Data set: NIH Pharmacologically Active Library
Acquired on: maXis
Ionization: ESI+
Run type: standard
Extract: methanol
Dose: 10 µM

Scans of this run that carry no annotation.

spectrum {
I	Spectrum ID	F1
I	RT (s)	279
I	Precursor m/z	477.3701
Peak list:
<475.3202, 90>
<414.9811, 102>
<381.1826, 93>
<329.2297, 104>
<328.2305, 154>
<273.0315, 95>
<268.0229, 138>
<251.2236, 93>
<251.1826, 258>
<250.1762, 999>
<249.1176, 95>
<239.0833, 108>
<238.0565, 102>
<198.0680, 111>
<172.0428, 102>
<151.0765, 127>
<115.8837, 120>
<110.0957, 86>
}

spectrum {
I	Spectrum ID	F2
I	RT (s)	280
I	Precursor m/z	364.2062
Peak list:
<362.2392, 555>
<307.8726, 569>
<266.1948, 860>
<250.1900, 583>
<238.1978, 541>
<228.1236, 555>
<223.1384, 652>
<213.1050, 735>
<207.9330, 722>
<189.8414, 541>
<174.0195, 694>
<148.0678, 652>
<146.0727, 999>
<144.9816, 583>
<118.0426, 527>
<112.1118, 680>
<96.0812, 527>
<95.0868, 722>
}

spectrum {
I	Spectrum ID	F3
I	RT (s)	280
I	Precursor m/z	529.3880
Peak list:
<529.3900, 174>
<514.1691, 183>
<511.1137, 183>
<484.3632, 264>
<483.3842, 196>
<482.3835, 463>
<435.0777, 157>
<372.9428, 242>
<343.2665, 200>
<342.2625, 515>
<339.9147, 179>
<286.9853, 174>
<244.9975, 204>
<163.0778, 166>
<148.0800, 183>
<140.1441, 999>
<124.1219, 179>
<123.1371, 217>
}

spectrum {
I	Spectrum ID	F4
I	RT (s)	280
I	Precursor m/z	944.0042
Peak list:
<682.8562, 161>
<627.0472, 226>
<537.3929, 175>
<512.9557, 193>
<492.4028, 166>
<455.9895, 193>
<436.3947, 258>
<429.8501, 189>
<328.2195, 456>
<324.2005, 239>
<323.1833, 276>
<322.1770, 999>
<272.1672, 193>
<250.1793, 166>
<226.9437, 230>
<167.0772, 212>
<153.1359, 180>
<137.0178, 175>
}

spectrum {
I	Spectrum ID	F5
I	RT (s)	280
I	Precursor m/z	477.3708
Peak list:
<460.8647, 134>
<445.3169, 116>
<420.0198, 129>
<393.1701, 132>
<356.1998, 134>
<328.2247, 216>
<323.1891, 127>
<307.0490, 127>
<252.1836, 119>
<251.1803, 295>
<250.1750, 999>
<213.1050, 119>
<205.1327, 145>
<192.1106, 153>
<130.9339, 113>
<120.9603, 129>
<110.0954, 119>
<105.9462, 119>
}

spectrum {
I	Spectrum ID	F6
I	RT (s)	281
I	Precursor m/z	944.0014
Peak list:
<824.6697, 198>
<722.7955, 214>
<636.7683, 203>
<587.7076, 251>
<584.4408, 214>
<528.7535, 235>
<515.8040, 219>
<486.9677, 203>
<399.9475, 208>
<332.8620, 214>
<323.1801, 769>
<322.1775, 999>
<252.1614, 219>
<250.1771, 240>
<235.9606, 192>
<167.0797, 214>
<141.1016, 283>
<135.0030, 198>
}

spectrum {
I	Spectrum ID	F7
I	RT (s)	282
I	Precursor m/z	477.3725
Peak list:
<381.1863, 551>
<353.8296, 393>
<352.1132, 456>
<334.8221, 480>
<328.2293, 551>
<250.1757, 999>
<234.1444, 724>
<227.0515, 425>
<226.9766, 378>
<218.0910, 378>
<190.1239, 378>
<160.0445, 409>
<157.0147, 378>
<147.0910, 393>
<144.9888, 378>
<130.0835, 574>
<118.0772, 456>
<102.0573, 440>
}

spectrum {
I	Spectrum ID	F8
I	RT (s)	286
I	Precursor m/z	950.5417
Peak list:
<833.9210, 176>
<833.0245, 142>
<735.8140, 142>
<673.8467, 142>
<638.0550, 155>
<546.4185, 176>
<372.2628, 167>
<368.1957, 201>
<329.2305, 322>
<328.9663, 150>
<328.7859, 142>
<328.2266, 999>
<297.0696, 176>
<295.2303, 167>
<281.1885, 171>
<226.9557, 142>
<153.1384, 238>
<120.9844, 230>
}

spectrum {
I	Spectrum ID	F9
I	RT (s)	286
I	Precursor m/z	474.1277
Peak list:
<392.1877, 225>
<360.1696, 185>
<357.2206, 250>
<356.2202, 999>
<325.1892, 143>
<322.1819, 245>
<287.6972, 140>
<229.0444, 133>
<220.8948, 148>
<197.0883, 148>
<169.1010, 593>
<161.0533, 128>
<158.1116, 120>
<154.0798, 123>
<142.1188, 130>
<119.0438, 138>
<114.0930, 128>
<92.0546, 118>
}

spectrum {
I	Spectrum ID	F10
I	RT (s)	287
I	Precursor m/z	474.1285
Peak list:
<415.1632, 314>
<357.2244, 378>
<356.2201, 959>
<328.2262, 999>
<324.1982, 430>
<289.8786, 325>
<259.9288, 302>
<230.9368, 290>
<204.1787, 290>
<195.0792, 314>
<169.0986, 465>
<158.1161, 308>
<143.9672, 290>
<142.1201, 349>
<142.0718, 302>
<141.0659, 389>
<126.0875, 320>
<110.0982, 656>
}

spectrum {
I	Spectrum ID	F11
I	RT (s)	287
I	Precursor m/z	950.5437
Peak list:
<863.3798, 301>
<732.3838, 223>
<720.9397, 212>
<649.3204, 223>
<639.6342, 212>
<537.4019, 246>
<409.9523, 251>
<371.2763, 240>
<329.2133, 363>
<328.2257, 999>
<322.9615, 385>
<322.2751, 223>
<304.1158, 206>
<250.1709, 251>
<201.0312, 218>
<129.0594, 201>
<110.0935, 251>
<107.9675, 251>
}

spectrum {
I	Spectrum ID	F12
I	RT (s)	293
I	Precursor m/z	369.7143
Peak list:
<323.1856, 414>
<311.1605, 210>
<263.1735, 250>
<262.0382, 307>
<247.9126, 210>
<234.1297, 216>
<230.9126, 267>
<216.0847, 233>
<205.0670, 227>
<202.1022, 227>
<201.0422, 210>
<176.9037, 221>
<167.0851, 999>
<152.0614, 227>
<145.0703, 216>
<125.0994, 221>
<116.0830, 295>
<110.0959, 346>
}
